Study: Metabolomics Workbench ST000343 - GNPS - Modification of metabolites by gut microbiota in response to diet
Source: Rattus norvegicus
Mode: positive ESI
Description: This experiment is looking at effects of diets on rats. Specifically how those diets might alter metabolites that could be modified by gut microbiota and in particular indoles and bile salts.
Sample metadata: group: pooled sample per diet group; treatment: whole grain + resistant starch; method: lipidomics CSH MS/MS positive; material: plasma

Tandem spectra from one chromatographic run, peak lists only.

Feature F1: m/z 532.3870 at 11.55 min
[51.983, 34]
[58.072, 11]
[87.045, 21]
[89.063, 100]
[147.075, 32]
[162.937, 10]
[215.050, 15]
[220.874, 11]
[233.185, 37]
[233.225, 14]
[287.938, 10]
[338.217, 11]
[373.898, 10]
[378.286, 10]
[403.220, 24]
[421.435, 10]
[428.748, 22]
[526.913, 11]

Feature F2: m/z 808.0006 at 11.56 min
[51.078, 12]
[77.943, 9]
[78.933, 9]
[145.094, 22]
[151.917, 12]
[198.855, 10]
[264.200, 42]
[384.039, 9]
[409.350, 10]
[410.261, 12]
[444.743, 9]
[518.415, 13]
[528.152, 10]
[649.050, 11]
[674.031, 11]
[722.858, 10]
[726.724, 12]
[807.998, 100]

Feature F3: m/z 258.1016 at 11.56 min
[58.066, 29]
[75.025, 19]
[78.035, 9]
[93.056, 100]
[106.061, 100]
[106.118, 10]
[135.024, 11]
[150.046, 9]
[186.117, 18]
[194.046, 44]
[194.090, 15]
[194.118, 10]
[205.767, 8]
[208.855, 11]
[230.085, 9]
[230.199, 9]
[239.851, 8]
[258.103, 20]

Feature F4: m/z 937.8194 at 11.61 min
[130.168, 8]
[139.119, 7]
[285.876, 6]
[286.323, 8]
[335.122, 8]
[364.883, 6]
[553.518, 7]
[603.406, 6]
[636.628, 6]
[642.642, 8]
[653.589, 24]
[653.667, 6]
[733.149, 6]
[769.989, 7]
[851.281, 13]
[914.279, 7]
[928.664, 7]
[937.823, 100]

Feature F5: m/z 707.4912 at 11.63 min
[45.047, 100]
[45.075, 12]
[299.784, 6]
[348.220, 5]
[350.787, 5]
[382.849, 6]
[402.825, 6]
[403.290, 5]
[411.007, 5]
[481.170, 30]
[511.015, 5]
[528.879, 6]
[530.201, 6]
[530.338, 6]
[559.779, 5]
[595.701, 6]
[607.424, 6]
[688.239, 6]

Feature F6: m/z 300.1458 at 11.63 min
[45.042, 6]
[80.045, 15]
[90.971, 7]
[93.056, 66]
[106.067, 100]
[106.138, 4]
[106.956, 4]
[109.907, 6]
[147.922, 9]
[147.951, 5]
[158.112, 4]
[162.078, 4]
[163.018, 6]
[185.145, 7]
[191.084, 4]
[214.025, 13]
[235.975, 4]
[300.147, 33]

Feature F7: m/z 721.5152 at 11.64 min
[59.061, 100]
[77.059, 3]
[97.899, 3]
[252.921, 3]
[325.328, 3]
[347.224, 3]
[351.734, 3]
[356.089, 3]
[362.666, 4]
[365.988, 3]
[397.267, 25]
[440.658, 3]
[494.694, 3]
[546.951, 3]
[588.577, 7]
[598.014, 3]
[603.262, 4]
[685.172, 3]

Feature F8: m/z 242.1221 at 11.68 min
[51.024, 16]
[65.044, 42]
[65.066, 11]
[78.035, 7]
[90.035, 7]
[98.902, 7]
[101.084, 7]
[106.065, 100]
[106.095, 7]
[159.120, 6]
[164.052, 14]
[168.072, 15]
[175.990, 7]
[178.067, 13]
[182.062, 18]
[182.113, 15]
[186.224, 7]
[220.925, 7]

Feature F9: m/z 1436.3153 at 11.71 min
[361.309, 13]
[729.651, 100]
[729.841, 4]
[730.652, 13]

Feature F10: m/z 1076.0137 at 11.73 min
[85.106, 6]
[119.084, 4]
[121.095, 4]
[125.139, 5]
[147.115, 12]
[149.127, 5]
[161.133, 10]
[175.153, 4]
[203.167, 7]
[215.175, 4]
[219.212, 5]
[233.220, 8]
[245.224, 4]
[259.241, 5]
[369.353, 100]
[369.445, 9]
[370.360, 6]
[737.695, 7]

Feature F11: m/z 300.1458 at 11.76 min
[45.035, 6]
[55.054, 8]
[80.975, 5]
[91.055, 22]
[91.084, 8]
[93.056, 25]
[93.085, 5]
[96.053, 7]
[106.063, 100]
[119.061, 7]
[137.006, 6]
[162.062, 5]
[187.155, 7]
[253.087, 5]
[282.142, 5]
[283.139, 4]
[284.780, 3]
[294.871, 8]

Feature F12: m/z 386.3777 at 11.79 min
[69.071, 48]
[71.085, 45]
[81.075, 24]
[85.099, 21]
[99.914, 17]
[109.100, 100]
[125.994, 11]
[133.107, 24]
[133.159, 11]
[134.902, 11]
[166.928, 11]
[209.014, 12]
[258.230, 13]
[267.909, 12]
[272.200, 16]
[357.261, 11]
[359.098, 11]
[382.915, 14]

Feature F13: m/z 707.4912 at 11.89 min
[45.046, 100]
[84.079, 4]
[113.870, 4]
[133.081, 13]
[179.117, 8]
[193.124, 6]
[198.869, 5]
[250.098, 4]
[259.991, 5]
[294.763, 5]
[367.748, 4]
[426.118, 5]
[431.396, 13]
[438.040, 4]
[443.061, 4]
[520.524, 6]
[537.539, 7]
[663.463, 5]

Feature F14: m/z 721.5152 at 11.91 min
[59.060, 100]
[60.085, 5]
[217.133, 4]
[225.181, 5]
[309.935, 6]
[340.694, 4]
[394.192, 5]
[397.301, 12]
[398.289, 5]
[460.729, 4]
[479.032, 5]
[510.028, 9]
[527.074, 6]
[555.883, 5]
[607.417, 4]
[704.451, 5]
[709.624, 4]
[710.435, 4]

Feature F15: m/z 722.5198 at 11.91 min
[58.917, 5]
[59.059, 100]
[60.082, 26]
[297.977, 5]
[331.146, 7]
[347.303, 16]
[397.274, 14]
[397.338, 6]
[398.400, 5]
[449.846, 6]
[495.269, 16]
[514.553, 6]
[551.315, 11]
[589.477, 5]
[653.662, 5]
[663.449, 25]
[663.537, 10]
[676.458, 7]

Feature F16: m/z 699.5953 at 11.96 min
[50.994, 15]
[85.096, 45]
[97.095, 25]
[97.123, 13]
[105.000, 100]
[111.112, 45]
[123.013, 29]
[127.138, 16]
[159.024, 13]
[183.215, 22]
[223.797, 13]
[251.019, 13]
[357.277, 48]
[378.980, 23]
[416.400, 17]
[429.298, 47]
[429.355, 13]
[650.753, 27]

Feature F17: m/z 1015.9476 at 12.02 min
[40.002, 61]
[316.851, 31]
[477.230, 31]
[499.152, 25]
[546.971, 37]
[575.529, 23]
[601.518, 43]
[629.539, 100]
[631.567, 24]
[687.596, 85]
[715.647, 76]
[716.655, 48]
[716.757, 26]
[718.677, 61]
[741.669, 31]
[763.903, 33]
[997.862, 40]
[998.893, 50]

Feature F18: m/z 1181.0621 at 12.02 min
[85.103, 21]
[111.043, 17]
[163.907, 16]
[184.957, 11]
[349.269, 61]
[623.502, 39]
[651.543, 53]
[714.193, 11]
[861.745, 50]
[889.791, 100]
[889.888, 32]
[907.795, 15]
[909.492, 11]
[1049.855, 14]
[1067.474, 11]
[1146.015, 79]
[1147.033, 15]
[1164.742, 11]

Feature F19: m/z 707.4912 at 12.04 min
[45.044, 100]
[49.897, 7]
[126.041, 7]
[184.068, 17]
[221.223, 9]
[308.289, 13]
[310.314, 10]
[314.084, 11]
[321.239, 20]
[321.278, 13]
[330.708, 7]
[353.719, 7]
[358.684, 7]
[495.260, 7]
[551.330, 12]
[607.392, 16]
[663.442, 17]
[707.484, 12]

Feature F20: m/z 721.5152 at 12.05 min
[54.918, 5]
[59.061, 100]
[60.035, 6]
[122.150, 5]
[211.108, 4]
[322.898, 6]
[352.815, 4]
[397.259, 7]
[397.757, 4]
[403.350, 8]
[408.379, 6]
[463.112, 4]
[496.571, 5]
[497.767, 5]
[510.367, 11]
[551.344, 9]
[607.392, 4]
[702.664, 9]

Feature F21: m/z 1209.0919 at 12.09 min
[95.047, 12]
[111.042, 21]
[139.165, 13]
[206.180, 14]
[249.254, 9]
[377.327, 13]
[413.339, 18]
[623.533, 22]
[651.548, 41]
[651.630, 14]
[839.537, 11]
[889.783, 100]
[889.897, 13]
[890.806, 9]
[890.932, 9]
[907.797, 18]
[917.816, 69]
[1174.061, 62]

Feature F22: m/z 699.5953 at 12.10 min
[57.068, 100]
[71.089, 62]
[73.035, 18]
[97.102, 20]
[99.114, 36]
[105.000, 80]
[105.037, 17]
[123.011, 73]
[123.041, 22]
[140.912, 16]
[177.013, 21]
[197.243, 22]
[267.205, 26]
[429.304, 65]
[429.348, 35]
[443.048, 71]
[452.377, 16]
[604.183, 18]

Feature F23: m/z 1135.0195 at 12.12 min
[67.056, 4]
[83.082, 4]
[95.050, 19]
[111.042, 13]
[111.078, 3]
[123.117, 3]
[206.254, 3]
[239.240, 7]
[289.178, 3]
[349.277, 17]
[349.326, 5]
[623.517, 9]
[853.595, 5]
[861.753, 100]
[862.746, 15]
[865.298, 4]
[942.103, 5]
[1118.012, 11]

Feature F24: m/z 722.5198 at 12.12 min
[42.034, 44]
[59.062, 100]
[163.811, 20]
[196.868, 19]
[207.171, 24]
[271.825, 16]
[329.684, 28]
[413.362, 17]
[436.809, 16]
[437.733, 17]
[438.972, 21]
[447.449, 19]
[607.377, 31]
[607.420, 24]
[663.473, 69]
[669.494, 32]
[683.369, 20]
[722.524, 29]

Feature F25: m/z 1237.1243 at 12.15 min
[45.044, 29]
[95.048, 17]
[111.044, 11]
[133.100, 13]
[139.144, 14]
[249.259, 27]
[267.261, 21]
[377.311, 16]
[651.546, 43]
[679.589, 26]
[917.807, 100]
[918.704, 19]
[918.811, 12]
[919.095, 11]
[935.836, 14]
[945.848, 48]
[963.864, 10]
[1093.416, 15]

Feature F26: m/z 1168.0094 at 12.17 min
[95.059, 8]
[125.130, 13]
[163.051, 5]
[219.834, 6]
[239.243, 9]
[294.685, 7]
[318.329, 7]
[431.653, 5]
[500.423, 5]
[531.022, 5]
[618.385, 5]
[989.223, 8]
[1086.833, 10]
[1089.106, 6]
[1107.131, 5]
[1116.862, 5]
[1165.391, 6]
[1168.011, 100]

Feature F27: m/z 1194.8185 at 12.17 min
[108.917, 16]
[193.090, 20]
[203.134, 38]
[259.172, 57]
[350.271, 23]
[563.236, 34]
[613.302, 25]
[675.363, 30]
[729.289, 74]
[731.397, 39]
[785.378, 39]
[787.442, 24]
[841.418, 28]
[891.755, 13]
[897.287, 13]
[897.502, 15]
[1009.614, 13]
[1194.826, 100]

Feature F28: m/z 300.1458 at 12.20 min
[57.071, 8]
[77.043, 4]
[80.052, 5]
[86.062, 18]
[88.951, 3]
[93.059, 63]
[106.065, 100]
[106.120, 5]
[108.972, 6]
[118.069, 4]
[119.006, 4]
[121.019, 4]
[159.082, 3]
[168.043, 11]
[183.022, 3]
[243.108, 3]
[253.800, 3]
[281.032, 3]

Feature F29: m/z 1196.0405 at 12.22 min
[83.088, 9]
[219.174, 5]
[219.215, 4]
[265.257, 6]
[563.219, 8]
[563.257, 5]
[619.269, 4]
[676.349, 4]
[689.042, 5]
[729.275, 8]
[730.304, 7]
[785.365, 5]
[892.449, 7]
[893.809, 5]
[899.582, 10]
[921.851, 6]
[921.930, 5]
[1196.037, 100]

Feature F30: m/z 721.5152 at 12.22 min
[59.061, 100]
[60.079, 12]
[99.042, 6]
[103.864, 10]
[166.009, 5]
[211.183, 10]
[268.860, 5]
[290.002, 7]
[303.825, 6]
[353.987, 5]
[380.062, 13]
[388.658, 5]
[394.901, 7]
[395.985, 5]
[437.313, 5]
[441.295, 7]
[471.168, 5]
[603.816, 5]

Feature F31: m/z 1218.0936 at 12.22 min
[45.046, 100]
[111.039, 34]
[114.946, 16]
[160.187, 19]
[190.997, 12]
[343.201, 12]
[395.349, 17]
[466.030, 12]
[511.123, 27]
[704.353, 15]
[779.572, 14]
[848.183, 12]
[916.243, 12]
[917.809, 98]
[917.949, 12]
[930.799, 25]
[930.872, 18]
[945.816, 22]

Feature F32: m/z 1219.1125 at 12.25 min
[45.049, 4]
[57.071, 2]
[95.050, 25]
[99.079, 2]
[111.038, 3]
[267.262, 2]
[377.290, 3]
[651.561, 3]
[679.577, 7]
[917.816, 100]
[918.065, 4]
[918.208, 2]
[918.807, 18]
[918.937, 2]
[920.944, 3]
[945.845, 40]
[946.847, 3]

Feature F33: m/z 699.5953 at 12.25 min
[43.053, 36]
[57.071, 53]
[61.008, 21]
[71.089, 16]
[73.026, 41]
[89.007, 23]
[97.102, 37]
[105.001, 100]
[105.034, 15]
[123.008, 61]
[153.169, 52]
[166.164, 13]
[251.279, 24]
[357.268, 22]
[429.294, 50]
[429.359, 21]
[432.677, 25]
[521.508, 17]

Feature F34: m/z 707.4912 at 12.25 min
[45.046, 100]
[104.938, 9]
[224.943, 10]
[278.850, 12]
[311.922, 9]
[322.042, 11]
[332.835, 22]
[342.809, 9]
[386.186, 19]
[394.010, 9]
[395.232, 10]
[418.704, 9]
[454.522, 9]
[486.845, 14]
[508.317, 9]
[532.916, 14]
[644.649, 13]
[654.403, 12]

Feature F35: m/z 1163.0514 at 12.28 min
[60.043, 6]
[380.712, 7]
[416.463, 6]
[503.972, 6]
[543.813, 12]
[545.239, 9]
[577.418, 8]
[623.533, 11]
[624.073, 6]
[659.307, 6]
[861.753, 49]
[862.193, 6]
[889.766, 100]
[889.937, 6]
[890.778, 11]
[892.125, 8]
[1146.016, 10]
[1163.055, 11]

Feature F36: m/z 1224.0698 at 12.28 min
[57.069, 77]
[109.094, 60]
[109.112, 34]
[239.229, 25]
[239.290, 25]
[306.253, 22]
[378.287, 23]
[426.010, 20]
[434.845, 19]
[744.966, 20]
[794.008, 18]
[839.890, 30]
[879.547, 43]
[919.671, 18]
[919.808, 45]
[920.814, 100]
[921.831, 35]
[946.544, 34]

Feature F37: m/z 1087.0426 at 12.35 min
[42.939, 7]
[59.060, 100]
[60.085, 53]
[85.904, 6]
[90.860, 8]
[283.183, 8]
[323.668, 6]
[369.061, 6]
[403.911, 9]
[405.170, 6]
[424.495, 8]
[508.176, 6]
[627.905, 7]
[630.773, 10]
[686.542, 7]
[728.973, 6]
[876.130, 8]
[980.336, 12]

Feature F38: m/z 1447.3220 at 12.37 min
[109.093, 13]
[149.128, 36]
[174.887, 13]
[213.219, 16]
[349.277, 12]
[605.821, 12]
[619.562, 31]
[631.308, 16]
[889.773, 100]
[890.032, 12]
[890.828, 16]
[917.826, 79]
[917.930, 19]
[1019.592, 13]
[1145.976, 14]
[1174.027, 38]
[1174.175, 11]
[1175.079, 12]

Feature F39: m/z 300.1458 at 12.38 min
[78.035, 10]
[93.055, 46]
[93.089, 7]
[93.122, 4]
[106.064, 100]
[106.130, 4]
[108.083, 10]
[118.997, 9]
[137.005, 8]
[147.029, 6]
[148.018, 7]
[150.028, 5]
[150.068, 4]
[168.037, 12]
[168.061, 7]
[168.088, 6]
[178.008, 7]
[208.063, 15]

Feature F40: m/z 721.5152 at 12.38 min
[59.062, 100]
[59.082, 29]
[111.123, 11]
[118.846, 6]
[180.847, 6]
[197.893, 7]
[220.141, 6]
[263.167, 6]
[279.156, 14]
[314.179, 6]
[321.770, 11]
[345.156, 15]
[369.016, 7]
[413.207, 37]
[413.258, 8]
[457.959, 6]
[609.702, 6]
[636.308, 11]

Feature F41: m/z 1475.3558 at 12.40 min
[104.898, 11]
[160.891, 12]
[270.841, 12]
[399.318, 11]
[441.929, 13]
[466.045, 11]
[771.669, 13]
[889.769, 85]
[890.799, 21]
[917.803, 100]
[917.950, 16]
[918.795, 15]
[945.859, 17]
[964.831, 13]
[1065.013, 18]
[1136.980, 43]
[1174.041, 58]
[1185.770, 11]

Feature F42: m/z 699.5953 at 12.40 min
[57.067, 17]
[69.068, 32]
[70.909, 23]
[73.031, 38]
[83.081, 12]
[85.101, 37]
[95.081, 49]
[105.012, 17]
[106.001, 15]
[111.115, 48]
[309.130, 14]
[324.885, 18]
[357.302, 21]
[364.849, 13]
[429.303, 100]
[597.425, 17]
[608.348, 11]
[612.883, 17]

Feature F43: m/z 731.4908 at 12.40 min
[69.045, 100]
[69.075, 16]
[69.907, 9]
[119.039, 6]
[200.182, 11]
[221.943, 10]
[308.005, 22]
[319.132, 6]
[380.024, 11]
[397.081, 8]
[429.117, 5]
[429.166, 6]
[551.336, 12]
[607.410, 9]
[618.840, 8]
[632.895, 6]
[668.101, 6]
[675.971, 8]

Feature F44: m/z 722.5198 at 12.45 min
[59.061, 100]
[59.082, 22]
[60.082, 81]
[226.181, 10]
[244.248, 8]
[289.199, 6]
[294.221, 6]
[385.437, 5]
[397.276, 6]
[449.026, 25]
[469.815, 26]
[496.250, 7]
[551.318, 15]
[607.378, 39]
[662.379, 13]
[663.450, 34]
[663.535, 6]
[699.470, 5]

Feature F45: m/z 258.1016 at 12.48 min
[93.057, 53]
[105.911, 8]
[106.062, 100]
[106.089, 45]
[106.119, 9]
[114.860, 10]
[143.893, 7]
[182.037, 26]
[189.942, 7]
[206.768, 10]
[227.973, 8]

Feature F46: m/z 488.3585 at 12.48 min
[45.035, 27]
[57.067, 51]
[73.004, 11]
[87.044, 100]
[89.066, 36]
[121.061, 88]
[138.927, 12]
[165.093, 19]
[165.126, 11]
[177.135, 11]
[209.118, 20]
[226.148, 13]
[233.189, 15]
[277.229, 14]
[281.904, 19]
[359.207, 28]
[468.231, 11]
[471.311, 19]

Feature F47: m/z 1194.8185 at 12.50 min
[116.948, 13]
[231.054, 14]
[259.164, 26]
[261.190, 15]
[426.143, 13]
[469.944, 15]
[497.357, 17]
[619.294, 27]
[651.731, 15]
[675.371, 36]
[711.265, 37]
[711.320, 13]
[729.285, 29]
[730.291, 15]
[731.396, 14]
[785.344, 23]
[990.634, 16]
[1194.805, 100]

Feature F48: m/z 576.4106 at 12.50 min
[57.072, 93]
[89.070, 34]
[133.085, 100]
[165.090, 60]
[175.100, 29]
[177.129, 35]
[193.116, 32]
[198.860, 37]
[221.132, 78]
[221.181, 30]
[233.189, 32]
[233.219, 28]
[240.791, 27]
[277.212, 29]
[277.258, 24]
[403.251, 81]
[477.323, 23]
[559.391, 31]

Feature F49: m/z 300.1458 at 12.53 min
[59.031, 5]
[77.044, 5]
[78.032, 6]
[90.965, 4]
[93.058, 29]
[106.065, 100]
[108.080, 4]
[108.980, 4]
[118.989, 9]
[133.010, 3]
[137.012, 3]
[150.044, 5]
[180.031, 9]
[186.081, 3]
[208.061, 3]
[228.061, 5]
[270.265, 3]
[300.147, 13]

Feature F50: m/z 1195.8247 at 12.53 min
[619.299, 21]
[675.331, 13]
[676.373, 17]
[729.288, 24]
[730.291, 30]
[731.414, 25]
[732.459, 21]
[767.326, 34]
[785.335, 46]
[785.411, 19]
[786.338, 12]
[788.477, 28]
[841.386, 13]
[898.509, 27]
[898.629, 15]
[1076.799, 28]
[1086.396, 15]
[1195.825, 100]

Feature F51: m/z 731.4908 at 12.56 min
[58.078, 6]
[69.045, 100]
[69.096, 10]
[143.109, 7]
[148.877, 6]
[207.998, 6]
[227.130, 8]
[296.768, 7]
[372.744, 8]
[375.744, 7]
[386.918, 7]
[397.042, 7]
[468.442, 8]
[499.149, 7]
[543.228, 7]
[607.396, 8]
[612.740, 6]
[657.654, 6]

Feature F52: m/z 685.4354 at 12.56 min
[127.138, 5]
[140.997, 5]
[152.114, 16]
[227.124, 7]
[231.080, 6]
[233.830, 5]
[321.970, 6]
[392.289, 5]
[396.236, 5]
[454.315, 6]
[455.700, 5]
[532.982, 5]
[548.597, 11]
[602.701, 7]
[620.527, 7]
[634.846, 6]
[678.961, 5]
[685.427, 100]

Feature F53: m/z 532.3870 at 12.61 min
[45.035, 90]
[46.955, 14]
[55.019, 43]
[69.064, 26]
[69.084, 22]
[89.054, 13]
[142.988, 29]
[143.019, 40]
[147.079, 100]
[147.122, 16]
[149.087, 31]
[193.953, 13]
[203.967, 15]
[233.180, 22]
[243.054, 12]
[261.944, 13]
[277.202, 23]
[393.963, 22]

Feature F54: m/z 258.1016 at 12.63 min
[53.078, 7]
[93.058, 87]
[93.091, 19]
[105.010, 7]
[106.062, 100]
[106.112, 12]
[157.064, 19]
[178.115, 7]
[184.839, 8]
[225.120, 9]
[240.072, 12]

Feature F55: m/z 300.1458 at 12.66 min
[65.035, 12]
[65.060, 6]
[72.999, 4]
[80.048, 10]
[93.064, 15]
[106.064, 100]
[106.116, 7]
[108.073, 4]
[108.975, 6]
[131.877, 4]
[137.005, 19]
[164.084, 13]
[208.066, 9]
[270.094, 14]
[274.759, 4]
[282.139, 13]
[283.685, 4]
[300.145, 27]

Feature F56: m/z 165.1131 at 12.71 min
[42.036, 39]
[45.902, 15]
[84.011, 13]
[103.063, 34]
[103.082, 21]
[107.057, 100]
[107.113, 22]
[107.132, 13]
[150.035, 12]

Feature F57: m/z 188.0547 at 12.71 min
[77.953, 5]
[93.066, 10]
[106.063, 100]
[106.110, 6]
[106.136, 7]
[123.978, 6]
[127.112, 5]
[137.972, 8]
[137.993, 7]
[149.831, 6]
[157.146, 5]

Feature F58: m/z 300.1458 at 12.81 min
[45.035, 20]
[45.050, 11]
[64.955, 6]
[93.060, 100]
[94.925, 7]
[96.119, 12]
[106.064, 45]
[106.119, 21]
[108.092, 8]
[110.898, 8]
[134.010, 6]
[155.174, 7]
[180.184, 10]
[222.842, 6]
[242.731, 8]
[255.119, 8]
[282.129, 10]
[300.146, 52]

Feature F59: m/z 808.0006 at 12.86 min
[100.923, 46]
[133.095, 100]
[143.047, 44]
[190.799, 46]
[243.856, 42]
[298.999, 43]
[386.137, 42]
[426.095, 42]
[430.935, 54]
[435.034, 42]
[473.725, 58]
[476.357, 61]
[503.705, 47]
[545.132, 46]
[582.384, 89]
[613.566, 42]
[644.301, 43]
[667.605, 42]

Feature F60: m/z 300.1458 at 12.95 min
[57.036, 9]
[57.069, 25]
[67.039, 20]
[70.062, 7]
[90.978, 4]
[93.052, 15]
[106.064, 100]
[138.178, 4]
[142.857, 4]
[153.028, 7]
[168.045, 6]
[183.013, 6]
[203.110, 4]
[217.084, 9]
[270.087, 5]
[278.147, 5]
[278.191, 4]
[300.143, 16]
